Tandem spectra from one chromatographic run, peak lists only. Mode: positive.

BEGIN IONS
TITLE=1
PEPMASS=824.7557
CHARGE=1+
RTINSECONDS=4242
524.496 30
525.491 30
549.575 22
550.573 58
551.605 100
552.553 65
553.573 62
578.613 18
579.617 27
807.930 29
END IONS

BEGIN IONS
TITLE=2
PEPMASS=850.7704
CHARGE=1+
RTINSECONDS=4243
550.497 59
551.664 78
552.540 38
553.648 56
575.539 18
576.551 64
577.586 100
578.636 68
579.606 69
833.669 49
END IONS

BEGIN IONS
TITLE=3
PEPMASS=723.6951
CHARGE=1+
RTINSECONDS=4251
364.362 30
599.638 43
625.573 27
663.500 18
664.606 15
679.498 25
681.586 66
705.630 52
706.595 100
707.580 14
END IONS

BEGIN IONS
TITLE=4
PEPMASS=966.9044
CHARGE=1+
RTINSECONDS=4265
658.501 23
684.438 29
709.737 29
710.535 75
782.637 20
879.448 20
907.194 24
948.197 35
949.069 100
950.058 48
END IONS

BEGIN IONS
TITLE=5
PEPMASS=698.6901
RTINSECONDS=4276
284.325 28
311.251 44
312.295 47
313.364 31
423.500 25
424.432 45
425.477 55
452.526 80
453.474 100
681.625 55
END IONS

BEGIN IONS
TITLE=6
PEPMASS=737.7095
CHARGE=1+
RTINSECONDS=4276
109.090 2
124.998 3
184.073 100
185.077 30
186.077 23
187.080 3
222.050 3
229.985 2
259.038 2
289.799 2
END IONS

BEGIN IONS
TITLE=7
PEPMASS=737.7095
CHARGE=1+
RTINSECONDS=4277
184.076 22
185.105 12
185.953 19
577.250 9
694.834 14
702.658 16
719.819 26
720.721 46
722.132 9
737.712 100
END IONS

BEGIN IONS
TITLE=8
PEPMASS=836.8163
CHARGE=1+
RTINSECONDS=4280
232.987 2
552.477 4
651.710 8
656.802 7
681.629 2
682.713 3
749.729 3
818.849 2
819.942 7
836.817 100
END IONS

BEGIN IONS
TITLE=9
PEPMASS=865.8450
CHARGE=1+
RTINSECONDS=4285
287.197 69
313.285 42
507.562 62
543.559 32
553.596 96
571.643 42
609.495 35
807.315 46
819.981 45
847.969 100
END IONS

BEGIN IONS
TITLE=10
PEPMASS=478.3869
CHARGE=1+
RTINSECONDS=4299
417.800 28
418.468 36
420.416 21
421.315 41
425.441 87
433.410 61
442.402 57
460.518 100
461.427 96
469.514 22
END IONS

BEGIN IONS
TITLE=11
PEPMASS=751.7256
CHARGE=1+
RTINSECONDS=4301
361.320 28
364.295 47
389.386 33
392.181 100
627.604 13
628.674 5
709.648 14
734.676 60
735.757 6
751.719 26
END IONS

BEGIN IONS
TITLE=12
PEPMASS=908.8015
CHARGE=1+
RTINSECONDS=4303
601.536 60
602.670 31
623.508 93
624.616 91
625.567 100
626.594 54
627.660 32
628.630 21
651.590 51
652.607 41
END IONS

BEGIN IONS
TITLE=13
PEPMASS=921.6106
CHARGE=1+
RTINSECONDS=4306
95.085 54
97.101 45
110.108 38
340.004 100
376.733 35
388.242 41
600.141 36
657.214 41
836.514 65
838.990 35
END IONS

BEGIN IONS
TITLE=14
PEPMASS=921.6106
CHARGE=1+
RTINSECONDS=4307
529.808 39
547.623 100
610.079 40
616.783 62
625.586 39
650.651 39
836.643 61
861.691 50
876.062 39
904.010 93
END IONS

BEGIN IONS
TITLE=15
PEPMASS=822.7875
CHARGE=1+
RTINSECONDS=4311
95.085 34
143.884 32
167.980 37
184.073 100
206.162 30
228.903 32
248.750 35
267.009 32
498.055 28
655.062 28
END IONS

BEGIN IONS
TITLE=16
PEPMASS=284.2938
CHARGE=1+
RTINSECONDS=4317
152.118 6
192.050 4
198.216 3
199.081 8
227.208 4
248.296 56
249.235 8
265.227 3
266.206 100
267.230 18
END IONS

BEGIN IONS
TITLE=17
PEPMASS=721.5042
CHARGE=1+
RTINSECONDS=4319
351.391 71
352.320 76
422.370 20
567.624 19
579.691 19
580.796 25
661.565 24
703.720 68
704.714 41
705.563 100
END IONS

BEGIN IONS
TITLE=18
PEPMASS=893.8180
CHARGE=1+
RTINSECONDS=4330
601.873 49
605.778 39
670.693 46
701.065 50
711.691 56
790.997 53
810.731 100
835.312 58
876.917 71
877.915 69
END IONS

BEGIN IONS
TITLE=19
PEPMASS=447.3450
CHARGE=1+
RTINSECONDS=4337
85.098 12
141.064 69
148.950 3
289.118 100
307.108 26
411.360 3
429.286 12
END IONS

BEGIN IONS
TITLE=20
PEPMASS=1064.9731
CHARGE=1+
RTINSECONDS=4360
507.747 18
609.641 10
623.545 17
862.034 17
876.049 12
1004.973 14
1007.283 10
1035.195 10
1047.224 100
1048.144 20
END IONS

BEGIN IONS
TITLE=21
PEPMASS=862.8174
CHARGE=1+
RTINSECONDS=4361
207.937 18
677.710 32
721.549 26
775.630 22
792.823 9
802.670 9
843.925 12
844.771 53
845.708 14
862.812 100
END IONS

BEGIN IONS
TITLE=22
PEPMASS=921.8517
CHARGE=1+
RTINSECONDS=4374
311.366 22
593.736 29
622.628 22
651.079 22
758.280 27
836.649 74
838.868 28
885.989 26
903.857 86
904.920 100
END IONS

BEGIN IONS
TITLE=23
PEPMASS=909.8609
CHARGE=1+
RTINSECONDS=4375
581.906 15
608.639 14
609.829 12
635.728 13
637.748 16
655.970 16
742.048 13
849.820 34
891.870 100
892.930 27
END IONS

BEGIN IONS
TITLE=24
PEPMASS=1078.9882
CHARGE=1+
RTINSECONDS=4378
451.828 16
551.263 14
707.833 22
778.004 21
1019.475 14
1022.224 26
1049.211 30
1060.218 32
1061.272 100
1062.396 22
END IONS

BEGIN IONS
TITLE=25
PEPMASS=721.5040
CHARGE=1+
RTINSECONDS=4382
184.040 32
371.396 22
375.336 17
541.794 42
637.718 41
661.804 19
675.046 17
693.662 19
702.943 77
704.014 100
END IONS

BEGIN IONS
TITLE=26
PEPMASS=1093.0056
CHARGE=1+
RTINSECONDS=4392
477.395 14
479.655 13
679.595 19
889.827 14
904.197 18
1033.627 23
1057.274 18
1074.157 25
1075.210 100
1076.262 41
END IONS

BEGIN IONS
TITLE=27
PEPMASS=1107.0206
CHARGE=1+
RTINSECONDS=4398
311.279 24
506.430 17
693.993 17
810.709 15
822.788 16
1049.053 32
1063.348 29
1065.400 16
1089.191 100
1090.226 31
END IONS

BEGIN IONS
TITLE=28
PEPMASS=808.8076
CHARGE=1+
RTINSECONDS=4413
109.954 6
124.998 5
184.073 100
185.076 7
264.267 10
299.042 6
414.766 5
492.601 6
569.352 6
713.445 5
END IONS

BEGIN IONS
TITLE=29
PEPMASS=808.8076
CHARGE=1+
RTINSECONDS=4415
184.068 68
629.706 23
647.788 42
649.522 25
711.792 38
749.573 21
750.592 32
773.665 28
791.818 100
792.868 69
END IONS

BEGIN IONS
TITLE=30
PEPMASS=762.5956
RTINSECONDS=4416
184.040 100
184.999 8
577.666 6
726.755 2
743.949 2
744.707 5
745.685 8
END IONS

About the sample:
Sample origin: Mus musculus
Acquired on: LTQ Orbitrap Velos
This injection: time: 4 days; material: brain cortex; strain: C57BL/6J; treatment: West Nile virus E218A mutant; method: LC-MS/MS lipidomics, positive mode, C18 150 mm; extract: MPLEx chloroform/methanol, lipid phase
Study: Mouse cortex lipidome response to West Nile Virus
